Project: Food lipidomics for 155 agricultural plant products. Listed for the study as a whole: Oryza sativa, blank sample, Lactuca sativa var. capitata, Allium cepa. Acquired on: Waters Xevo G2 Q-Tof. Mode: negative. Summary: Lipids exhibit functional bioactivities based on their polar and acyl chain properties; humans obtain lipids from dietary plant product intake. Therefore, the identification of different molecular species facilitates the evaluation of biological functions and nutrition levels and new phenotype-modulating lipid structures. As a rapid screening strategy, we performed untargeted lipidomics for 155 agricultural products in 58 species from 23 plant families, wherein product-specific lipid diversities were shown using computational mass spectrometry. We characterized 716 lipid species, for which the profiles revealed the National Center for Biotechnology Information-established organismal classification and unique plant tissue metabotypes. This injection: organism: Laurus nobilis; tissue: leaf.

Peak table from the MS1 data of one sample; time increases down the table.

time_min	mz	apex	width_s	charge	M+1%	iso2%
9.61	245.948	2.1e2	1	-	-	-
9.63	127.053	2.8e2	2	-	-	-
9.63	1216.968	4.6e2	2	1	57	-
9.64	146.964	2.6e2	3	-	-	-
9.64	144.883	5.7e2	4	-	-	-
9.64	286.756	2.0e2	2	-	-	-
9.64	139.007	1.9e2	6	-	-	-
9.65	691.428	5.5e2	1	-	-	-
9.66	1005.859	2.2e2	2	-	-	-
9.67	670.461	3.0e2	3	-	-	-
9.67	219.851	3.0e2	2	-	-	-
9.67	101.934	2.6e2	2	-	-	-
9.67	988.871	2.1e2	2	-	-	-
9.68	195.812	6.3e2	4	-	-	-
9.68	673.493	3.2e2	3	-	-	-
9.68	1005.839	2.9e2	2	-	-	-
9.68	146.964	2.4e2	3	-	-	-
9.68	119.949	2.1e2	2	-	-	-
9.69	672.480	3.2e2	2	-	-	-
9.69	106.040	2.5e2	5	-	-	-
9.69	219.848	6.8e2	2	-	-	-
9.69	1029.851	3.9e2	1	-	-	-
9.69	322.714	3.2e2	3	-	-	-
9.69	144.881	8.2e2	5	-	-	-
9.70	159.974	2.0e2	3	-	-	-
9.70	197.808	8.1e2	8	-	-	-
9.70	134.034	2.2e2	3	-	-	-
9.71	187.946	3.8e2	2	-	-	-
9.71	286.758	2.2e2	2	-	-	-
9.71	747.611	2.6e2	2	-	-	-
9.71	182.839	2.6e2	2	-	-	-
9.71	138.019	2.1e2	1	-	-	-
9.72	670.445	2.9e2	2	-	-	-
9.72	130.042	2.7e2	4	-	-	-
9.73	109.042	5.2e2	2	-	-	-
9.74	187.938	8.0e2	2	-	-	-
9.74	121.039	2.3e2	5	-	-	-
9.74	322.715	4.5e2	3	-	-	-
9.74	123.056	2.7e2	3	-	-	-
9.75	144.885	5.1e2	2	-	-	-
9.75	694.454	3.2e2	2	-	-	-
9.75	320.714	3.6e2	5	-	-	-
9.76	1029.871	6.6e2	6	-	-	-
9.76	148.054	2.9e2	3	-	-	-
9.76	127.049	2.7e2	3	-	-	-
9.76	162.841	2.1e2	1	-	-	-
9.77	142.883	5.3e2	4	-	-	-
9.77	1030.876	2.7e2	4	-	-	-
9.77	124.055	1.9e2	3	-	-	-
9.77	299.203	8.4e2	4	-	-	-
9.77	671.477	7.2e2	3	1	63	58
9.78	324.714	4.3e2	2	-	-	-
9.78	199.803	2.6e2	2	-	-	-
9.78	191.019	3.5e2	2	-	-	-
9.79	693.452	4.3e2	10	-	-	-
9.79	937.529	2.3e2	7	-	-	-
9.80	121.042	3.8e2	2	-	-	-
9.80	158.886	2.2e2	2	-	-	-
9.81	300.210	3.0e2	2	-	-	-
9.81	672.467	4.9e2	3	-	-	-
9.81	1029.853	3.7e2	1	-	-	-
9.81	144.884	3.0e2	2	-	-	-
9.81	221.844	2.9e2	2	-	-	-
9.82	219.840	5.6e2	3	-	-	-
9.82	111.012	2.7e2	2	-	-	-
9.82	136.051	3.3e2	3	-	-	-
9.82	157.932	2.0e2	1	-	-	-
9.82	670.456	3.3e2	4	-	-	-
9.82	377.270	3.1e2	2	-	-	-
9.83	219.847	6.1e2	3	-	-	-
9.83	695.475	6.1e2	4	-	-	-
9.83	1004.844	5.6e2	1	-	-	-
9.84	691.435	2.2e2	2	-	-	-
9.84	319.225	3.1e2	4	-	-	-
9.85	299.203	6.1e2	3	-	-	-
9.85	696.471	1.9e2	3	-	-	-
9.85	319.233	1.9e2	3	-	-	-
9.85	1004.854	4.2e2	2	-	-	-
9.85	322.711	3.0e2	2	-	-	-
9.85	121.045	2.5e2	2	-	-	-
9.86	130.041	2.0e2	3	-	-	-
9.87	146.969	3.4e2	1	-	-	-
9.87	672.477	4.5e2	3	-	-	-
9.88	197.809	8.0e2	4	-	-	-
9.88	101.935	3.7e2	2	-	-	-
9.88	134.038	2.4e2	3	-	-	-
9.88	299.198	5.6e2	3	-	-	-
9.88	159.064	2.2e2	2	-	-	-
9.88	164.838	2.1e2	2	-	-	-
9.89	673.475	3.9e2	3	-	-	-
9.89	1003.849	3.9e2	1	-	-	-
9.89	182.838	3.3e2	2	-	-	-
9.89	144.884	5.9e2	4	-	-	-
9.90	123.057	3.3e2	1	-	-	-
9.90	695.463	4.0e2	3	-	-	-
9.91	162.842	3.6e2	2	-	-	-
9.91	136.055	2.9e2	2	-	-	-
9.92	201.959	2.9e2	2	-	-	-
9.92	204.936	1.9e2	3	-	-	-
9.92	219.847	3.6e2	5	-	-	-
9.92	113.001	2.6e2	2	-	-	-
9.92	127.051	2.2e2	2	-	-	-
9.93	199.803	3.0e2	2	-	-	-
9.93	674.492	2.1e2	2	-	-	-
9.93	121.041	2.0e2	10	-	-	-
9.94	670.464	2.2e2	2	-	-	-
9.94	187.939	3.6e2	3	-	-	-
9.94	696.472	2.1e2	3	-	-	-
9.94	669.446	8.4e2	2	-	-	-
9.94	106.042	3.1e2	3	-	-	-
9.94	492.110	2.1e2	3	-	-	-
9.95	195.814	3.9e2	2	-	-	-
9.95	1002.849	2.7e2	3	-	-	-
9.95	695.474	4.7e2	2	-	-	-
9.95	101.934	2.4e2	1	-	-	-
9.96	344.190	2.6e2	2	-	-	-
9.97	729.435	3.9e2	2	-	-	-
9.97	187.945	3.6e2	2	-	-	-
9.97	939.536	2.2e2	3	-	-	-
9.97	107.025	3.0e2	1	-	-	-
9.98	672.478	4.1e2	2	-	-	-
9.99	695.453	4.2e2	2	-	-	-
9.99	670.448	2.9e2	3	-	-	-
9.99	255.825	2.4e2	3	-	-	-
9.99	191.019	1.9e2	3	-	-	-
9.99	219.845	5.6e2	3	-	-	-
9.99	159.972	4.4e2	1	-	-	-
9.99	160.894	4.3e2	1	-	-	-
10.00	671.467	7.5e2	3	1	57	-
10.00	299.202	7.4e2	4	-	-	-
10.00	195.807	2.4e2	2	-	-	-
10.00	322.715	3.8e2	5	-	-	-
10.01	199.801	2.4e2	2	-	-	-
10.01	124.053	2.1e2	5	-	-	-
10.01	243.960	2.6e2	2	-	-	-
10.02	197.813	4.2e2	2	-	-	-
10.02	693.451	2.7e2	2	-	-	-
10.02	119.025	2.7e2	2	-	-	-
10.02	191.016	2.2e2	2	-	-	-
10.02	146.964	2.2e2	3	-	-	-
10.02	671.473	6.9e2	3	-	-	-
10.03	130.045	6.2e2	2	-	-	-
10.03	670.467	3.9e2	3	-	-	-
10.03	221.846	2.1e2	2	-	-	-
10.04	695.473	5.5e2	4	-	-	-
10.04	693.464	3.8e2	2	-	-	-
10.04	255.825	2.0e2	2	-	-	-
10.04	673.489	5.7e2	2	-	-	-
10.04	697.476	4.9e2	2	-	-	-
10.04	951.509	3.1e2	3	-	-	-
10.05	673.473	2.4e2	2	-	-	-
10.05	377.274	2.0e2	2	-	-	-
10.05	322.720	5.1e2	5	-	-	-
10.05	695.459	3.8e2	3	-	-	-
10.05	201.959	2.1e2	3	-	-	-
10.05	672.459	2.4e2	2	-	-	-
10.06	123.057	1.9e2	5	-	-	-
10.07	318.719	2.7e2	5	-	-	-
10.07	148.055	2.5e2	2	-	-	-
10.07	694.445	2.5e2	2	-	-	-
10.07	696.474	2.5e2	1	-	-	-
10.08	142.886	3.4e2	3	-	-	-
10.08	101.937	2.5e2	3	-	-	-
10.08	485.279	2.0e2	2	-	-	-
10.08	134.035	3.1e2	1	-	-	-
10.08	239.133	2.3e2	2	-	-	-
10.09	732.442	2.6e2	2	-	-	-
10.09	144.885	5.7e2	2	-	-	-
10.09	133.014	2.9e2	3	-	-	-
10.09	187.946	2.0e2	2	-	-	-
10.10	106.042	2.6e2	3	-	-	-
10.10	699.511	2.6e2	3	-	-	-
10.10	693.450	2.4e2	3	-	-	-
10.10	293.176	2.2e2	2	-	-	-
10.10	672.482	2.1e2	2	-	-	-
10.10	671.466	8.4e2	4	-	-	-
10.10	142.880	7.6e2	2	-	-	-
10.10	669.457	5.7e2	4	-	-	-
10.11	221.848	2.9e2	2	-	-	-
10.11	136.051	2.1e2	3	-	-	-
10.11	255.829	1.9e2	2	-	-	-
10.12	670.455	2.8e2	4	-	-	-
10.13	320.722	4.6e2	2	-	-	-
10.13	157.052	2.2e2	3	-	-	-
10.13	146.971	1.9e2	4	-	-	-
10.13	124.054	2.9e2	2	-	-	-
10.14	756.447	2.1e2	2	-	-	-
10.14	163.063	3.9e2	2	-	-	-
10.15	197.809	6.5e2	9	-	-	-
10.15	320.717	4.7e2	2	-	-	-
10.15	160.844	3.3e2	2	-	-	-
10.15	106.043	2.6e2	2	-	-	-
10.15	142.882	5.4e2	1	-	-	-
10.15	219.845	4.1e2	2	-	-	-
10.16	144.882	6.2e2	8	-	-	-
10.16	344.190	3.3e2	2	-	-	-
10.16	199.809	2.5e2	4	-	-	-
10.17	201.958	2.3e2	3	-	-	-
10.17	162.839	2.0e2	2	-	-	-
10.18	693.451	3.4e2	4	-	-	-
10.18	320.722	3.9e2	2	-	-	-
10.18	670.461	3.4e2	2	-	-	-
10.18	674.494	3.0e2	3	-	-	-
10.19	322.715	3.8e2	6	-	-	-
10.19	937.536	3.2e2	3	-	-	-
10.19	123.053	2.2e2	1	-	-	-
10.20	672.472	5.7e2	5	-	-	-
10.20	697.488	2.5e2	2	-	-	-
10.20	293.178	2.2e2	1	-	-	-
10.20	148.056	3.2e2	1	-	-	-
10.20	1032.878	5.6e2	4	-	-	-
10.20	180.863	3.3e2	2	-	-	-
10.21	204.933	1.9e2	3	-	-	-
10.22	219.848	5.3e2	5	-	-	-
10.22	195.811	4.9e2	7	-	-	-
10.22	134.036	4.1e2	2	-	-	-
10.22	673.475	3.4e2	2	-	-	-
10.22	754.417	2.0e2	2	-	-	-
10.23	142.883	5.5e2	2	-	-	-
10.23	162.839	2.5e2	2	-	-	-
10.23	199.803	2.2e2	5	-	-	-
10.24	693.438	5.1e2	2	-	-	-
10.24	674.490	2.0e2	2	-	-	-
10.24	694.441	4.4e2	2	-	-	-
10.24	146.962	3.8e2	2	-	-	-
10.25	1032.890	4.4e2	3	-	-	-
10.25	204.938	2.3e2	2	-	-	-
10.25	322.723	4.3e2	4	-	-	-
10.26	670.460	3.5e2	2	-	-	-
10.26	134.037	3.4e2	4	-	-	-
10.26	696.463	2.8e2	2	-	-	-
10.26	257.820	2.6e2	2	-	-	-
10.26	139.008	2.3e2	2	-	-	-
10.26	255.826	2.0e2	2	-	-	-
10.27	221.840	4.0e2	3	-	-	-
10.27	937.525	2.9e2	3	-	-	-
10.27	279.919	2.3e2	2	-	-	-
10.27	146.961	3.8e2	1	-	-	-
10.27	320.713	3.4e2	3	-	-	-
10.27	127.053	2.2e2	2	-	-	-
10.27	300.210	2.4e2	2	-	-	-
10.27	324.716	2.2e2	2	-	-	-
10.27	124.049	1.9e2	7	-	-	-
10.28	182.834	4.0e2	2	-	-	-
10.28	693.451	2.2e2	3	-	-	-
10.28	669.452	7.2e2	8	-	-	-
10.29	106.040	3.4e2	2	-	-	-
10.29	671.471	7.0e2	6	-	-	-
10.30	197.812	5.3e2	4	-	-	-
10.30	142.888	2.4e2	2	-	-	-
10.30	299.201	8.6e2	3	-	-	-
10.31	673.491	3.7e2	2	-	-	-
10.31	672.464	3.0e2	3	-	-	-
10.31	951.508	2.6e2	2	-	-	-
10.31	148.051	2.2e2	1	-	-	-
10.31	219.842	8.3e2	2	-	-	-
10.31	187.941	1.9e2	2	-	-	-
10.32	670.465	3.5e2	1	-	-	-
10.32	697.492	2.3e2	5	-	-	-
10.32	430.630	2.2e2	2	-	-	-
10.32	182.836	3.3e2	2	-	-	-
10.32	732.437	2.2e2	2	-	-	-
10.32	133.052	1.9e2	2	-	-	-
10.32	1031.897	4.5e2	2	-	-	-
10.32	693.443	4.4e2	3	-	-	-
10.34	199.806	5.2e2	3	-	-	-
10.34	142.884	3.8e2	1	-	-	-
10.34	315.199	4.2e2	2	-	-	-
10.34	146.968	3.4e2	5	-	-	-
10.34	124.052	3.2e2	2	-	-	-
10.34	288.757	2.3e2	2	-	-	-
10.35	162.893	2.5e2	1	-	-	-
10.35	123.058	2.3e2	2	-	-	-
10.35	101.934	2.5e2	2	-	-	-
10.36	320.716	8.3e2	2	-	-	-
10.36	670.460	6.4e2	2	-	-	-
10.37	693.463	4.8e2	2	-	-	-
10.37	219.850	3.0e2	2	-	-	-
10.37	691.430	2.4e2	4	-	-	-
10.37	123.056	2.5e2	1	-	-	-
10.37	694.455	2.1e2	3	-	-	-
10.37	485.279	4.0e2	3	-	-	-
10.38	187.945	2.3e2	2	-	-	-
10.39	672.470	3.7e2	2	-	-	-
10.39	144.879	6.4e2	2	-	-	-
10.40	133.014	2.2e2	1	-	-	-
10.40	144.877	3.9e2	2	-	-	-
10.40	136.055	2.6e2	2	-	-	-
10.41	123.055	3.4e2	1	-	-	-
10.41	142.882	3.3e2	2	-	-	-
10.42	197.809	5.7e2	7	-	-	-
10.42	121.040	4.1e2	2	-	-	-
10.43	122.032	4.5e2	1	-	-	-
10.43	219.846	3.2e2	6	-	-	-
10.43	430.632	3.1e2	2	-	-	-
10.43	110.043	1.9e2	2	-	-	-
10.44	255.823	4.9e2	2	-	-	-
10.44	344.184	4.0e2	1	-	-	-
10.44	937.526	3.8e2	2	-	-	-
10.45	160.843	2.1e2	2	-	-	-
10.45	119.948	2.5e2	2	-	-	-
10.45	169.875	2.3e2	2	-	-	-
10.45	138.018	2.1e2	2	-	-	-
10.45	144.882	4.9e2	2	-	-	-
10.46	485.282	3.6e2	2	-	-	-
10.46	123.059	2.3e2	3	-	-	-
10.46	319.233	2.1e2	4	-	-	-
10.46	697.481	2.6e2	4	-	-	-
10.46	139.007	2.3e2	4	-	-	-
10.47	693.453	3.4e2	5	-	-	-
10.47	199.807	2.3e2	3	-	-	-
10.47	134.034	2.0e2	2	-	-	-
10.48	231.931	3.1e2	1	-	-	-
10.48	199.802	2.7e2	3	-	-	-
10.48	669.461	7.9e2	5	-	-	-
10.48	101.934	4.6e2	2	-	-	-
10.49	187.943	4.5e2	3	-	-	-
10.49	142.880	3.2e2	2	-	-	-
10.50	146.966	6.1e2	2	-	-	-
10.50	670.450	5.2e2	2	-	-	-
10.50	672.479	3.6e2	4	-	-	-
10.50	320.720	4.8e2	3	-	-	-
10.50	137.028	3.7e2	2	-	-	-
10.50	106.041	3.3e2	2	-	-	-
10.50	133.015	2.0e2	2	-	-	-
10.51	197.807	5.3e2	2	-	-	-
10.52	136.051	2.8e2	2	-	-	-
10.52	243.957	2.6e2	1	-	-	-
10.52	221.844	2.1e2	2	-	-	-
10.53	322.714	7.2e2	4	-	-	-
10.53	162.840	2.2e2	3	-	-	-
10.53	670.456	3.0e2	2	-	-	-
10.53	159.979	2.2e2	4	-	-	-
10.54	671.469	6.3e2	3	-	-	-
10.54	673.488	3.9e2	3	-	-	-
10.54	187.939	3.7e2	2	-	-	-
10.55	195.813	5.0e2	2	-	-	-
10.55	673.480	4.1e2	7	-	-	-
10.55	938.552	2.8e2	3	-	-	-
10.55	693.456	3.8e2	5	-	-	-
10.55	134.034	3.2e2	1	-	-	-
10.55	157.050	2.1e2	3	-	-	-
10.56	320.717	4.8e2	2	-	-	-
10.56	697.494	2.9e2	2	-	-	-
10.56	137.037	2.8e2	2	-	-	-
10.57	191.019	2.4e2	2	-	-	-
10.58	132.054	1.9e2	3	-	-	-
10.58	671.468	7.8e2	7	-	-	-
10.58	148.050	3.8e2	1	-	-	-
10.59	121.036	2.0e2	3	-	-	-
10.59	124.050	2.4e2	5	-	-	-
10.60	101.935	4.6e2	2	-	-	-
10.60	138.019	2.9e2	1	-	-	-
10.60	261.896	2.2e2	3	-	-	-
10.61	187.945	4.6e2	1	-	-	-
10.61	219.849	4.1e2	2	-	-	-
10.61	672.482	3.2e2	3	-	-	-
10.62	485.289	2.3e2	2	-	-	-
10.62	146.878	2.5e2	4	-	-	-
10.62	197.807	5.4e2	3	-	-	-
10.62	136.051	2.0e2	2	-	-	-
10.63	693.446	3.3e2	3	-	-	-
10.64	696.492	2.2e2	2	-	-	-
10.64	430.639	2.0e2	3	-	-	-
10.64	937.535	3.5e2	2	-	-	-
10.64	300.205	3.1e2	2	-	-	-
10.65	197.809	4.6e2	4	-	-	-
10.65	221.846	3.0e2	5	-	-	-
10.65	115.004	3.8e2	2	-	-	-
10.66	219.841	3.6e2	3	-	-	-
10.66	191.019	2.1e2	5	-	-	-
10.67	756.440	1.9e2	3	-	-	-
10.67	673.493	3.8e2	1	-	-	-
10.68	221.843	3.3e2	2	-	-	-
10.68	672.483	1.9e2	2	-	-	-
10.69	144.882	5.9e2	4	-	-	-
10.69	199.802	4.5e2	3	-	-	-
10.69	139.005	2.6e2	3	-	-	-
10.70	322.719	6.0e2	3	-	-	-
10.70	144.923	3.1e2	1	-	-	-
10.70	124.052	2.7e2	2	-	-	-
10.70	261.896	3.4e2	4	-	-	-
10.70	300.215	1.9e2	2	-	-	-
10.72	197.803	4.8e2	2	-	-	-
10.72	134.034	2.5e2	2	-	-	-
10.72	320.720	5.0e2	4	-	-	-
10.72	142.883	4.8e2	4	-	-	-
10.72	673.481	3.9e2	6	-	-	-
10.72	159.976	3.1e2	1	-	-	-
10.72	695.466	2.8e2	3	-	-	-
10.72	107.025	2.3e2	4	-	-	-
10.73	199.804	2.9e2	2	-	-	-
10.73	201.956	2.2e2	2	-	-	-
10.74	162.895	2.2e2	3	-	-	-
10.74	136.052	2.8e2	2	-	-	-
10.74	319.228	2.2e2	2	-	-	-
10.75	697.478	2.3e2	3	-	-	-
10.76	219.842	4.6e2	2	-	-	-
10.76	691.451	2.7e2	2	-	-	-
10.77	148.050	2.9e2	2	-	-	-
